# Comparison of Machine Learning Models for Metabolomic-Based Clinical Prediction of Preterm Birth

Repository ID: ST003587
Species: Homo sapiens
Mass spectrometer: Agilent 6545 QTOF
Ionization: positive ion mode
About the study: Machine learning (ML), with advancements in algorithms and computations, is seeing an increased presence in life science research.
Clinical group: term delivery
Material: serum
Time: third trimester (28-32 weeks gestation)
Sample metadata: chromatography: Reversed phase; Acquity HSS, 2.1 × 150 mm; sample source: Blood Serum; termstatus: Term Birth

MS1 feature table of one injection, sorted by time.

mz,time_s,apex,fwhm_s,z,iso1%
310.127,157,7.4e2,19,-,-
228.091,157,1.6e3,19,-,-
124.064,157,7.4e2,5,-,-
101.079,157,2.9e3,7,-,-
203.052,158,1.6e3,9,-,-
164.920,159,8.5e2,57,-,-
211.056,160,1.1e3,14,-,-
90.028,160,6.9e2,6,-,-
184.027,160,6.8e2,6,-,-
133.105,161,1.8e3,8,-,-
159.065,161,1.2e3,7,-,-
90.091,161,3.8e3,8,-,-
106.041,161,7.5e2,7,-,-
173.080,162,2.7e3,11,-,-
177.948,162,6.9e2,44,-,-
114.091,162,2.5e3,8,-,-
204.123,162,2.4e3,6,1,12
285.177,163,2.1e3,6,1,17
156.089,163,8.7e2,6,-,-
125.070,163,4.8e3,5,1,8
261.058,163,2.3e3,6,-,-
239.077,164,1.3e3,6,-,-
132.003,164,5.4e3,170,1,6
192.062,164,4.2e3,8,1,11
187.094,165,1.7e3,6,-,-
231.083,166,1.9e3,10,-,-
180.101,166,7.5e2,6,-,-
186.074,166,8.2e2,6,-,-
261.120,167,1.8e3,15,-,-
125.059,167,1.1e3,4,-,-
233.099,167,1.3e3,21,-,-
120.531,167,9.2e2,6,-,-
326.242,168,7.6e2,7,-,-
165.052,168,7.5e2,12,-,-
205.044,168,2.5e3,6,-,-
195.063,168,1.0e3,7,-,-
169.065,168,7.0e2,6,-,-
240.122,169,1.5e3,13,-,-
158.003,169,1.9e3,143,-,-
181.094,169,1.4e3,15,-,-
224.127,169,1.2e3,7,-,-
186.956,169,8.4e2,129,-,-
202.143,170,5.3e3,5,1,11
164.068,170,2.0e3,6,-,-
185.041,170,1.1e3,7,-,-
155.118,170,7.4e2,4,-,-
307.161,170,7.1e2,5,-,-
334.172,170,1.3e3,5,-,-
230.080,171,1.3e3,4,-,-
147.053,171,4.6e3,8,-,-
216.123,171,1.2e3,4,-,-
299.159,171,8.8e2,5,-,-
321.141,171,1.7e3,6,-,-
276.135,172,3.7e3,7,-,-
171.062,172,3.0e3,5,-,-
320.157,172,1.9e3,5,-,-
240.084,172,9.8e2,7,-,-
218.175,172,9.0e2,4,-,-
182.078,172,1.8e3,7,-,-
278.132,172,1.1e3,8,-,-
208.094,172,1.1e3,7,-,-
201.073,173,4.8e3,5,1,9
224.089,173,9.7e2,7,-,-
197.078,173,3.9e3,5,-,-
215.088,173,2.3e3,5,-,-
123.091,173,1.5e3,26,-,-
170.079,173,1.1e3,8,-,-
68.993,173,4.9e3,158,-,-
152.107,173,9.2e2,4,-,-
289.124,174,1.1e3,5,-,-
319.138,174,9.4e2,5,-,-
167.067,174,3.3e3,5,-,-
133.099,174,8.7e2,3,-,-
212.127,174,1.7e3,10,-,-
228.085,174,7.9e2,4,-,-
200.071,175,1.3e3,4,-,-
61.007,175,1.2e3,52,-,-
130.064,175,1.2e3,7,-,-
302.146,175,1.1e3,5,-,-
259.074,175,2.4e3,5,-,-
342.154,175,1.4e3,4,1,24
255.083,175,1.2e3,12,-,-
171.581,175,1.2e3,4,-,-
222.079,176,2.3e3,4,-,-
184.169,176,1.5e3,5,-,-
164.068,177,2.9e3,6,-,-
219.053,177,1.5e3,4,-,-
172.133,177,6.8e2,6,-,-
87.028,177,6.7e2,5,-,-
117.540,177,1.0e3,5,-,-
212.148,178,1.1e3,5,-,-
296.064,178,7.5e2,4,-,-
233.077,178,1.7e3,4,-,-
106.004,178,8.3e2,163,-,-
155.068,178,7.8e2,13,-,-
125.107,179,8.1e2,5,-,-
181.047,179,1.3e3,7,-,-
138.053,179,1.6e3,7,-,-
116.071,179,1.4e3,6,-,-
379.710,179,1.1e3,4,-,-
242.099,180,2.1e3,5,-,-
220.115,180,1.7e3,5,-,-
273.093,180,1.4e3,5,-,-
228.120,180,2.5e3,4,-,-
188.031,180,7.5e2,5,-,-
437.310,181,1.1e3,3,-,-
249.064,181,1.0e3,4,-,-
180.063,182,1.9e3,16,-,-
289.124,182,1.5e3,5,-,-
203.088,182,1.3e3,9,-,-
146.117,182,8.4e2,4,-,-
121.520,182,7.1e2,5,-,-
178.122,182,7.5e2,28,-,-
232.154,183,2.4e3,5,1,13
142.976,183,1.1e3,49,-,-
239.137,184,3.8e3,10,1,15
167.067,184,2.1e3,7,-,-
176.073,184,2.2e3,5,-,-
238.107,184,9.3e2,4,-,-
204.159,184,8.5e2,4,-,-
170.117,185,3.4e3,3,1,10
257.098,185,3.3e3,6,1,12
183.072,185,1.9e3,4,-,-
192.062,185,9.4e2,6,-,-
201.073,185,4.0e3,5,1,10
171.099,185,3.5e3,4,-,-
431.225,185,4.0e3,4,-,-
185.078,185,3.3e3,5,1,12
215.088,185,2.8e3,4,-,-
181.072,185,2.5e3,4,-,-
212.090,185,1.0e3,7,-,-
257.122,185,7.5e2,3,-,-
147.030,186,1.8e3,163,-,-
227.052,186,1.1e3,5,-,-
169.096,186,2.2e3,4,-,-
432.220,186,9.1e2,7,-,-
144.101,186,1.3e3,5,-,-
163.034,186,9.1e2,5,-,-
189.074,186,8.6e2,5,-,-
194.117,186,7.8e2,14,-,-
184.094,187,8.2e2,10,-,-
201.109,187,2.3e3,5,-,-
165.052,187,6.8e2,8,-,-
305.119,188,2.0e3,4,1,15
194.079,188,1.4e3,6,-,-
253.152,188,7.0e2,4,-,-
182.078,188,1.6e3,10,-,-
107.541,188,1.2e3,5,-,-
251.055,189,1.6e3,3,-,-
170.996,189,6.8e2,4,-,-
124.075,189,6.8e2,4,-,-
343.167,189,1.7e3,3,1,22
170.081,189,1.6e3,9,-,-
204.159,189,1.7e3,3,-,-
279.131,189,8.7e2,13,-,-
212.094,189,6.9e2,12,-,-
219.053,190,4.0e3,5,1,10
224.089,190,1.7e3,6,-,-
224.127,190,1.2e3,4,-,-
319.135,190,1.0e3,6,-,-
282.130,190,7.1e2,6,-,-
87.028,190,1.4e3,5,-,-
300.133,191,5.5e3,4,-,-
227.138,191,2.6e3,4,-,-
173.080,191,1.9e3,5,-,-
210.073,191,9.3e2,8,-,-
195.110,191,4.2e3,4,1,12
277.124,191,1.2e3,11,-,-
319.161,192,2.9e3,14,-,-
168.099,192,1.7e3,5,-,-
242.100,192,1.5e3,6,-,-
235.055,192,8.0e2,4,-,-
183.099,192,6.7e2,5,-,-
287.109,192,4.0e3,4,1,13
146.117,192,3.0e3,4,-,-
247.115,192,2.6e3,5,-,-
100.112,192,1.4e3,4,-,-
108.044,192,9.9e2,4,-,-
125.986,193,4.8e3,185,-,-
185.128,193,2.8e3,4,1,14
126.055,193,1.5e3,4,-,-
193.083,193,9.6e2,5,-,-
221.089,193,2.4e3,4,-,-
104.008,194,9.8e2,128,-,-
111.043,194,8.0e2,5,-,-
142.086,194,7.5e2,6,-,-
208.094,194,2.2e3,8,-,-
209.126,194,2.6e3,4,1,18
172.108,194,1.0e3,2,-,-
211.094,195,4.7e3,16,-,-
165.052,195,1.1e3,4,-,-
334.172,195,6.9e2,4,-,-
143.070,195,2.0e3,4,-,-
261.120,195,2.7e3,14,1,15
214.143,195,8.4e2,3,-,-
165.112,196,3.2e3,3,-,-
102.033,196,1.2e3,3,-,-
249.064,196,1.2e3,4,-,-
182.138,196,7.4e2,3,-,-
276.143,196,1.9e3,3,-,-
